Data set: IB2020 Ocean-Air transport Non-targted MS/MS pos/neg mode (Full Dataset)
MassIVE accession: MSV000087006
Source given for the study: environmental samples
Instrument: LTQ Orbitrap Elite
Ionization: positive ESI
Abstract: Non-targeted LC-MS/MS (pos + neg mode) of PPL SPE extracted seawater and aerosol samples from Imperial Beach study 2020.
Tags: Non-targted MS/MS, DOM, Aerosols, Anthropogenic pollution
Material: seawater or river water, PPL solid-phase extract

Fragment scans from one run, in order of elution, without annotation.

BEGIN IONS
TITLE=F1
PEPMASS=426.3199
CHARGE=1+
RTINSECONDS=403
88.0385 3
95.0845 4
109.1005 3
137.0950 10
155.1057 3
170.1165 6
184.0720 3
189.1621 3
254.2096 3
266.2085 2
292.2254 4
314.1917 4
330.2766 5
332.1463 3
348.2865 11
366.2989 18
372.2872 6
380.1867 3
390.2974 11
394.0777 3
408.2156 3
408.3084 24
426.3217 100
END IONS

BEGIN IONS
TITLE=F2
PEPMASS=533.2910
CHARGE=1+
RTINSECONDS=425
63.0634 3
72.0537 3
103.0384 4
107.0849 3
109.1002 4
118.9176 3
119.0843 5
121.1004 3
123.0786 4
131.0839 3
135.0783 6
141.0529 3
141.1644 3
159.1156 5
161.0947 5
177.0892 5
179.1060 3
191.0691 3
191.1043 5
199.1095 3
201.0709 3
203.1429 3
215.1037 3
217.1204 4
243.1359 5
259.1317 3
301.1440 3
343.1532 3
389.2473 8
405.2230 18
453.3755 3
461.2695 100
471.2292 7
489.2049 5
501.2095 3
515.2131 8
END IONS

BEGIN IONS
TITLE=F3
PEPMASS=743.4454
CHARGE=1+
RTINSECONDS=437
58.9439 6
67.9181 5
95.0479 6
119.1233 6
121.0997 6
129.0543 8
134.1603 5
137.0954 5
184.0717 9
191.1090 6
207.9961 6
268.8313 6
273.6986 7
496.8368 8
671.5855 6
690.6156 6
725.4421 21
743.4474 100
END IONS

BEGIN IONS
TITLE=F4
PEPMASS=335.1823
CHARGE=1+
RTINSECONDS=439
149.0956 1
159.1166 1
173.0961 1
177.0884 1
179.1046 1
201.1270 1
205.1221 1
215.1052 1
215.1415 1
219.1007 1
229.1205 1
233.1155 1
243.1008 1
243.1369 1
247.0938 1
257.1519 1
261.1454 1
271.1685 1
271.2049 1
275.1244 1
275.1624 1
285.1476 1
289.1781 1
299.1628 1
303.1239 1
303.1572 13
317.1734 2
317.2098 1
335.1808 100
END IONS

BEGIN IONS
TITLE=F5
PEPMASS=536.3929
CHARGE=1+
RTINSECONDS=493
95.0846 3
121.1006 2
156.1010 8
184.0723 12
236.8529 2
294.2054 3
320.2542 3
354.2255 4
482.3600 18
500.3704 87
518.3806 100
536.3864 97
END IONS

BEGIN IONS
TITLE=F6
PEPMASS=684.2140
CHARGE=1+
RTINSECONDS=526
132.1012 3
333.1761 2
346.1843 5
386.2156 6
426.2465 4
520.3240 100
521.3275 31
522.3395 30
523.3427 10
556.3020 5
684.2114 3
END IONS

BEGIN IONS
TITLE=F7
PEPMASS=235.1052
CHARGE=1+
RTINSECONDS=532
111.0530 23
151.0383 57
152.0416 3
235.1052 100
END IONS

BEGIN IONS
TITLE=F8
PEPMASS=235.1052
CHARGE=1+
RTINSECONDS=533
111.0529 18
151.0382 46
152.0415 1
235.1049 100
END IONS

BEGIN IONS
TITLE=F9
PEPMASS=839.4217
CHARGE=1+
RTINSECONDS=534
50.9666 4
92.0606 4
92.9355 4
99.9917 5
127.1207 5
149.1105 4
180.1666 4
184.0719 27
185.0197 4
199.0546 5
252.7951 6
260.9191 4
276.7561 5
277.8648 4
280.0843 5
340.2774 5
455.9706 4
527.7696 4
598.4173 5
701.6428 5
706.4997 5
791.1101 5
814.3911 4
839.4157 100
END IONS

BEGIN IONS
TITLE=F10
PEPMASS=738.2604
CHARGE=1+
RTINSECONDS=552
104.1063 3
132.1012 8
190.1065 3
192.1221 4
248.1481 2
320.1689 4
360.2002 2
400.2310 6
440.2624 5
480.2934 4
574.3710 100
575.3742 37
576.3850 36
577.3892 12
578.3923 2
610.3475 3
738.2586 3
END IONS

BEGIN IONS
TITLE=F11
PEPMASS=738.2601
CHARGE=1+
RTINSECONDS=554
59.0734 2
132.1011 3
190.1064 4
264.1427 2
320.1687 4
360.1998 2
400.2309 7
401.2344 2
440.2618 5
480.2933 2
574.3704 100
575.3737 43
576.3837 34
577.3885 13
578.3916 2
610.3469 3
738.2568 2
END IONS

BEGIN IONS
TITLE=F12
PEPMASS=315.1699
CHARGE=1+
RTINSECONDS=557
114.9606 2
115.9669 2
116.9732 3
153.1015 2
154.1077 45
155.1113 3
170.0848 80
171.0883 6
181.0857 2
186.1640 4
315.1695 100
END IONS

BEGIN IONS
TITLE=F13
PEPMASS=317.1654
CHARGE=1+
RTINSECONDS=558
116.9566 1
117.9625 1
118.9691 2
134.0802 1
153.1011 2
154.1076 36
155.1113 3
156.1140 3
170.0847 12
171.0884 6
172.0803 52
183.0805 1
186.1640 3
285.1106 1
299.1980 1
317.1667 100
END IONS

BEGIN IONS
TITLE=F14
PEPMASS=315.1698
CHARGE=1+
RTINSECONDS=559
114.9606 2
115.9668 2
116.9732 2
153.1013 2
154.1077 34
170.0847 60
181.0858 2
186.1638 3
251.0569 2
283.1126 4
297.1833 1
315.1687 100
END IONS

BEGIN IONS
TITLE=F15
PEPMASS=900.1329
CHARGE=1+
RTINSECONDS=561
104.1060 2
132.1011 9
184.0725 6
190.1062 6
264.1429 3
320.1680 6
360.1994 4
374.2148 2
387.2254 2
400.2305 11
426.2483 2
440.2618 4
466.2714 3
478.2780 3
494.3086 6
520.3231 3
572.3544 100
573.3594 10
574.3701 84
575.3760 5
576.3873 9
608.3297 11
610.3448 7
700.2673 2
736.2419 12
738.2584 7
END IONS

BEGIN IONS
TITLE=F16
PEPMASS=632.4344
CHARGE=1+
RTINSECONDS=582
104.1061 3
129.0542 2
136.8953 2
184.0726 14
441.3159 5
456.3616 2
486.3741 4
514.4031 3
600.4429 100
632.4357 80
END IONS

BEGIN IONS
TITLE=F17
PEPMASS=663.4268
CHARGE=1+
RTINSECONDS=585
86.0961 1
104.1066 1
184.0721 37
663.4249 100
END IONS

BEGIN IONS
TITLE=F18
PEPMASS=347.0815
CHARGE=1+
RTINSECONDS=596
81.0698 1
95.0851 2
107.0855 1
109.1006 2
121.1009 1
123.0797 1
123.1165 1
133.1009 1
135.0802 1
135.1164 2
149.0959 1
159.1167 1
161.0960 1
161.1318 1
163.1113 1
197.1332 1
203.1433 1
219.1159 1
219.1380 1
223.1127 1
231.1376 1
237.1279 1
237.1624 1
248.1532 1
251.1431 2
255.1361 1
287.1997 1
305.0358 1
315.1946 2
329.1751 2
329.2096 2
329.2455 2
331.9892 1
332.0582 1
337.0040 1
347.0810 100
END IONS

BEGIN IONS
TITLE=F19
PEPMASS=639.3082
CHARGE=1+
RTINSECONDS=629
147.1159 3
148.1185 3
239.0462 5
256.2472 2
337.0210 16
338.0244 13
339.0252 11
357.8346 2
366.7170 2
393.0827 16
394.0862 24
395.0897 21
470.1120 5
471.1220 8
511.2938 3
518.3173 2
525.1735 5
526.1796 30
527.1821 66
581.2240 2
582.2410 21
583.2443 100
639.3057 9
END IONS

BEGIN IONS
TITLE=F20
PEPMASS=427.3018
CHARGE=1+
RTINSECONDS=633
69.0692 1
71.0848 1
81.0690 1
83.0848 1
85.1003 1
95.0849 1
97.1000 1
109.1000 1
111.1156 1
115.0381 1
123.1157 1
125.0947 1
129.0538 1
137.1311 1
147.1154 1
161.1309 1
165.1261 1
189.0145 1
199.1103 1
213.1261 1
227.1416 2
247.1456 1
265.1565 1
285.1815 1
301.1396 1
303.0182 1
315.1153 1
324.3234 1
328.0598 1
384.9406 1
391.2574 1
409.2670 1
409.3089 1
409.3457 1
427.2962 100
END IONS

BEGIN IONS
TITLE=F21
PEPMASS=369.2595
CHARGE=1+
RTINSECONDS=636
368.1090 1
368.4234 12
369.1148 14
369.2597 73
369.2972 100
369.4232 4
END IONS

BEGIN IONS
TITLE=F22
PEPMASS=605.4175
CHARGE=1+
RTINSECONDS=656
459.2150 5
460.2185 2
513.2250 2
545.2511 100
546.2542 47
547.2574 8
573.2455 22
574.2489 11
END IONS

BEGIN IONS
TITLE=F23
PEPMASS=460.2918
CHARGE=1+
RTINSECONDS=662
58.9115 41
73.0280 45
88.9102 44
89.0593 100
94.9294 53
95.1240 44
133.0852 85
253.9631 45
263.2132 47
280.8640 46
345.2729 46
399.2852 50
431.1843 69
441.0115 45
END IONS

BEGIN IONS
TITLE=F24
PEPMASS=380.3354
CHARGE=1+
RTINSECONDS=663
379.0954 14
380.1050 100
END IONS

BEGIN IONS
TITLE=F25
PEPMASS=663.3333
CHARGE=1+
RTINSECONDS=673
543.3828 4
544.3864 1
663.3314 100
END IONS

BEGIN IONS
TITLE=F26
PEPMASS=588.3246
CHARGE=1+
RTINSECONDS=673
71.0849 6
86.0052 23
102.0000 9
182.1528 3
198.1299 13
214.1247 100
215.1279 14
217.1209 13
218.1241 2
319.0166 8
389.0948 22
390.0980 6
407.1779 5
459.1726 55
460.1758 22
END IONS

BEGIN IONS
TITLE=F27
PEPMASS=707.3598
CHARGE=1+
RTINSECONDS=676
587.4091 2
588.4081 1
707.3581 100
END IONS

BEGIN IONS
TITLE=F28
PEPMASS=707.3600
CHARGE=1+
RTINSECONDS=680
124.8431 1
132.1717 1
169.0462 1
202.8206 1
257.0468 1
349.0057 1
454.2180 1
468.3356 1
473.1811 1
475.3739 1
559.5214 1
587.4085 3
588.4150 1
707.3570 100
END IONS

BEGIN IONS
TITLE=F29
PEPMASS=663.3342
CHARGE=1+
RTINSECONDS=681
71.0318 1
222.1888 1
301.7106 1
366.2881 1
414.9715 1
439.1960 1
453.1198 1
465.2952 1
495.2619 8
540.0656 1
543.3847 4
544.3828 1
551.3245 3
607.3755 1
663.3318 100
END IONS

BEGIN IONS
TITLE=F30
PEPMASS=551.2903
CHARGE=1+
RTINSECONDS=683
50.9324 1
71.9128 1
85.0998 1
95.0855 1
120.1584 1
239.1231 2
278.9545 1
312.2970 1
439.2039 1
495.2591 2
497.2526 1
497.4042 1
512.5038 1
523.2958 5
536.1218 3
551.2894 100
END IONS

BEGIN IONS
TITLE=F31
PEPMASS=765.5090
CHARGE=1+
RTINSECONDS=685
76.0480 4
108.8447 4
127.1209 4
132.9777 4
169.7986 4
195.0029 10
196.0222 4
217.8336 4
226.2833 4
260.8305 5
284.7070 4
291.1907 4
319.2212 18
332.8958 5
343.8942 4
469.2744 48
497.3070 21
509.2704 5
537.2972 9
551.6946 4
556.3131 4
689.8762 5
765.5092 100
END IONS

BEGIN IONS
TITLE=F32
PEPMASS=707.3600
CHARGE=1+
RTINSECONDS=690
57.0026 1
62.8934 1
68.9170 1
102.9432 1
125.9607 2
128.0542 1
169.0121 1
170.1768 1
225.1097 1
285.9616 1
319.7182 1
342.7295 1
371.0598 1
466.0922 1
519.3603 2
587.4075 3
687.8293 1
707.3583 100
END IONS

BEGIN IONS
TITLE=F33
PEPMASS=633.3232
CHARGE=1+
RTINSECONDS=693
341.2637 1
475.3318 1
513.3730 4
633.3213 100
END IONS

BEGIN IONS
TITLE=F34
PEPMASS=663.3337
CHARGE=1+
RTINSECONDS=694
60.9086 7
66.9114 6
72.9633 7
79.8687 6
119.8515 7
136.0008 6
196.1711 8
212.9679 7
356.3754 7
437.2799 9
439.1983 16
495.2624 100
508.2419 11
543.3752 16
551.3270 35
614.4709 7
END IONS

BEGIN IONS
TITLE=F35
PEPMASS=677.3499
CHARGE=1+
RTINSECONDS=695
76.9394 1
83.9080 1
83.9126 1
87.9936 1
102.8565 1
119.0792 1
137.0967 1
165.1884 1
211.0944 1
228.0072 1
293.0288 1
301.3116 1
341.2670 1
348.2000 1
371.1628 1
385.2904 2
420.6709 1
421.2238 1
446.3441 1
451.2949 1
489.3465 2
505.3438 2
557.4000 4
611.8346 1
677.3464 100
END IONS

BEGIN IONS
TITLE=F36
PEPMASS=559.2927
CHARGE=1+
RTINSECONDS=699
559.2912 100
END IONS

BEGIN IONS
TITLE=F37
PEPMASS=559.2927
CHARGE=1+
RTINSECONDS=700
559.2908 100
END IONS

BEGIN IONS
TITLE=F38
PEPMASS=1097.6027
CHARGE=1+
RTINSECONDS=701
57.9176 3
74.0795 3
426.1013 3
559.2902 56
560.2939 100
561.2970 58
622.2663 3
END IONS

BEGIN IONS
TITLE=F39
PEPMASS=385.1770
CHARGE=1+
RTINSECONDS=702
385.1763 100
385.2901 15
END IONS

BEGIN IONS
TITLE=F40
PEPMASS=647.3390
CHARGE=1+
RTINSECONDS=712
527.3886 4
528.3923 1
647.3372 100
END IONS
